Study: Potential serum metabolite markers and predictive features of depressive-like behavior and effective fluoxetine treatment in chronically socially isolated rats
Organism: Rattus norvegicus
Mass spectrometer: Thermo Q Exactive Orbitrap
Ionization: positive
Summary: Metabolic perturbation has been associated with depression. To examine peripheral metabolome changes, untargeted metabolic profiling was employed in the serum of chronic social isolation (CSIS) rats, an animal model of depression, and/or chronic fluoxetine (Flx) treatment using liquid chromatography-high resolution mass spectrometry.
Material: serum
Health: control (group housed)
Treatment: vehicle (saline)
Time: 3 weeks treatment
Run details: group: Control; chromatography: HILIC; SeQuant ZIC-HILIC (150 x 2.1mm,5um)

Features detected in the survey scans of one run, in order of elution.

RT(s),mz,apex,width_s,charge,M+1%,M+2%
267,876.5549,2.8e4,23,-,-,-
267,91.9501,2.5e4,24,-,-,-
267,298.3460,2.5e4,40,-,-,-
267,139.1114,1.9e4,17,-,-,-
270,83.0576,4.7e5,33,-,-,-
270,132.0442,2.5e5,24,-,-,-
270,178.1335,1.6e5,10,-,-,-
270,247.0382,6.9e4,20,-,-,-
270,161.1070,3.5e4,20,-,-,-
273,334.2941,1.3e6,17,1,19,-
273,329.1091,3.6e5,17,1,8,-
273,449.2455,2.9e5,17,-,-,-
273,244.2267,1.8e5,27,-,-,-
273,260.2577,1.7e5,13,-,-,-
273,83.0688,9.2e4,47,-,-,-
273,423.2297,9.0e4,13,-,-,-
273,244.2629,8.6e4,20,-,-,-
273,265.1286,7.3e4,27,-,-,-
273,515.3138,6.8e4,37,-,-,-
273,281.0945,4.4e4,27,-,-,-
273,862.6197,3.7e4,17,-,-,-
273,396.1852,3.2e4,17,-,-,-
273,272.1234,2.9e4,20,-,-,-
277,175.0862,6.7e5,24,1,10,-
277,434.3825,1.9e5,14,1,26,-
277,239.1204,1.5e5,20,-,-,-
277,196.1692,1.2e5,17,-,-,-
277,285.1435,8.0e4,30,-,-,-
277,423.1936,7.5e4,24,-,-,-
277,228.2317,5.4e4,14,-,-,-
277,279.1154,4.8e4,17,-,-,-
277,124.0876,1.9e4,40,-,-,-
280,138.1274,7.2e5,14,1,10,-
280,116.0703,6.1e5,14,-,-,-
280,248.0692,5.8e5,20,1,10,-
280,708.1401,3.4e5,20,1,32,18
280,478.1048,2.9e5,20,1,20,-
280,150.1274,2.6e5,14,-,-,-
280,106.0649,2.1e5,20,-,-,-
280,180.0876,1.1e5,17,-,-,-
280,268.1031,9.1e4,20,-,-,-
280,461.0779,9.0e4,17,-,-,-
280,117.0571,2.4e4,30,-,-,-
284,144.9819,1.6e6,57,1,4,50
284,102.0660,1.1e6,30,-,-,-
284,406.3514,9.1e5,17,1,25,-
284,88.0391,6.3e5,63,-,-,-
284,151.0863,5.2e5,24,1,9,-
284,136.0390,3.8e5,20,1,6,-
284,118.0649,3.2e5,20,-,-,-
284,312.1292,2.2e5,20,-,-,-
284,231.0428,2.1e5,20,-,-,-
284,134.0546,1.8e5,17,-,-,-
284,151.1226,1.7e5,17,-,-,-
284,154.0495,1.7e5,20,-,-,-
284,370.3669,1.6e5,27,-,-,-
284,234.0060,1.4e5,17,-,-,-
284,134.0556,1.3e5,13,-,-,-
284,267.1333,1.1e5,27,-,-,-
284,343.3392,9.7e4,50,-,-,-
284,139.0432,8.5e4,13,-,-,-
284,498.2872,8.0e4,27,1,25,-
284,131.0448,7.4e4,17,-,-,-
284,230.2110,6.5e4,17,-,-,-
284,133.0520,6.3e4,20,-,-,-
284,374.2887,6.2e4,17,-,-,-
284,157.0757,6.0e4,20,-,-,-
284,317.1850,5.6e4,30,-,-,-
284,367.3390,5.5e4,43,-,-,-
284,156.0417,4.9e4,37,-,-,-
284,251.0324,4.8e4,17,-,-,-
284,214.0162,4.4e4,34,-,-,-
284,480.2762,3.9e4,27,-,-,-
284,253.0245,3.9e4,24,-,-,-
284,462.2657,3.8e4,30,-,-,-
284,215.9955,3.5e4,13,-,-,-
284,60.0809,3.4e4,40,-,-,-
284,391.3387,2.8e4,53,-,-,-
284,96.0572,2.8e4,126,-,-,-
284,338.2313,2.7e4,17,-,-,-
284,713.0940,2.6e4,17,-,-,-
284,194.0921,2.6e4,14,-,-,-
284,189.0461,2.1e4,23,-,-,-
284,105.0445,2.0e4,34,-,-,-
284,286.2370,2.0e4,27,-,-,-
287,121.0394,1.2e6,17,1,6,-
287,297.1007,3.3e5,20,1,12,-
287,202.2161,1.7e5,13,-,-,-
287,182.1536,1.6e5,20,-,-,-
287,245.0913,1.6e5,27,1,17,-
287,184.0965,1.4e5,20,-,-,-
287,139.0443,1.4e5,17,-,-,-
287,369.0851,9.1e4,13,-,-,-
287,331.2119,6.7e4,13,-,-,-
287,267.1711,4.7e4,133,-,-,-
287,134.0705,4.2e4,20,-,-,-
287,209.1379,2.9e4,93,-,-,-
287,190.1335,2.9e4,37,-,-,-
287,167.1176,2.4e4,13,-,-,-
287,209.0723,2.2e4,13,-,-,-
290,306.2630,9.8e5,20,1,17,-
290,137.0455,2.5e5,17,-,-,-
290,191.0811,2.2e5,17,-,-,-
290,140.0472,1.8e5,17,-,-,-
290,372.3462,1.1e5,13,-,-,-
290,374.0406,9.7e4,13,-,-,-
290,93.0446,4.6e4,23,-,-,-
290,81.0426,3.6e4,73,-,-,-
290,383.0330,2.5e4,20,-,-,-
294,240.1142,2.7e5,17,1,23,32
294,308.1166,1.2e5,20,-,-,-
294,125.1071,6.4e4,27,-,-,-
294,199.1438,5.0e4,23,-,-,-
294,176.1642,5.0e4,13,-,-,-
294,200.2004,4.8e4,20,-,-,-
294,83.0409,4.3e4,47,-,-,-
294,257.9800,3.8e4,13,-,-,-
294,276.0970,2.2e4,13,-,-,-
297,225.1228,6.9e5,20,1,10,-
297,243.1333,2.5e5,17,1,12,-
297,378.3204,1.3e5,13,1,19,-
297,280.1535,1.3e5,13,-,-,-
297,423.2739,6.8e4,37,2,46,-
297,301.1384,5.4e4,17,-,-,-
297,169.0686,5.1e4,90,-,-,-
297,61.0413,3.7e4,60,-,-,-
297,279.0970,3.4e4,17,-,-,-
297,252.1950,3.3e4,17,-,-,-
297,123.0803,3.2e4,66,-,-,-
297,316.2836,2.3e4,23,-,-,-
300,144.1381,1.3e6,17,1,8,-
300,219.1739,7.6e5,17,1,15,-
300,291.0485,3.0e5,20,-,-,-
300,585.2694,1.7e5,13,1,33,-
300,199.0209,1.7e5,20,-,-,-
300,340.2506,1.0e5,13,-,-,-
300,421.0569,7.3e4,20,-,-,-
300,274.0220,6.5e4,20,-,-,-
300,113.0231,6.2e4,20,-,-,-
300,296.0038,5.4e4,17,-,-,-
300,192.0764,3.7e4,23,-,-,-
300,837.0762,3.2e4,13,-,-,-
300,426.0124,3.1e4,20,-,-,-
300,694.0712,3.0e4,13,-,-,-
300,189.0791,2.3e4,43,-,-,-
300,234.0790,2.2e4,37,-,-,-
300,208.0966,2.2e4,33,-,-,-
300,140.1067,2.2e4,23,-,-,-
300,252.0351,2.1e4,30,-,-,-
300,352.3200,1.9e4,23,-,-,-
304,177.0390,1.0e6,20,1,6,-
304,194.0656,9.7e5,20,1,8,-
304,325.0844,3.0e5,23,1,13,-
304,204.1379,2.9e5,17,-,-,-
304,129.0180,2.2e5,20,-,-,-
304,564.0636,2.0e5,17,-,-,-
304,141.0180,9.3e4,23,-,-,-
304,95.0126,7.2e4,20,-,-,-
304,111.0074,5.4e4,20,-,-,-
304,442.2787,4.0e4,13,-,-,-
304,458.2010,3.9e4,20,-,-,-
304,159.0285,2.5e4,13,-,-,-
304,171.1206,2.1e4,17,-,-,-
307,283.1103,1.5e5,17,-,-,-
307,156.1380,1.3e5,17,-,-,-
307,180.1016,9.0e4,33,-,-,-
307,250.0374,8.5e4,23,-,-,-
307,173.0958,7.5e4,13,-,-,-
307,244.2629,7.1e4,23,-,-,-
307,450.3775,6.2e4,30,-,-,-
307,347.0662,5.8e4,20,-,-,-
307,332.2785,4.1e4,20,-,-,-
307,572.3418,3.8e4,20,-,-,-
307,222.0965,3.2e4,23,-,-,-
307,175.1308,2.5e4,83,-,-,-
307,308.1696,2.0e4,27,-,-,-
307,254.0934,1.9e4,43,-,-,-
307,614.4235,1.9e4,17,-,-,-
310,214.1796,1.6e5,17,-,-,-
310,174.1849,1.0e5,13,-,-,-
310,231.0970,9.2e4,17,-,-,-
310,537.1330,8.9e4,13,-,-,-
310,110.0599,3.1e4,96,-,-,-
310,274.0775,3.0e4,23,-,-,-
310,149.1071,2.1e4,30,-,-,-
313,229.1178,9.9e5,23,1,12,-
313,247.1282,5.5e5,23,1,11,-
313,171.0761,4.6e5,23,1,7,-
313,172.0600,4.1e5,23,1,5,-
313,129.0656,2.7e5,23,-,-,-
313,345.2527,1.8e5,23,1,23,-
313,267.0968,1.8e5,17,-,-,-
313,560.4296,1.7e5,23,1,43,-
313,350.2891,1.7e5,13,-,-,-
313,288.2525,1.6e5,23,1,16,-
313,120.0442,1.5e5,20,-,-,-
313,247.0918,1.4e5,13,-,-,-
313,148.1118,1.3e5,20,-,-,-
313,187.1074,9.6e4,23,-,-,-
313,202.1433,6.7e4,27,-,-,-
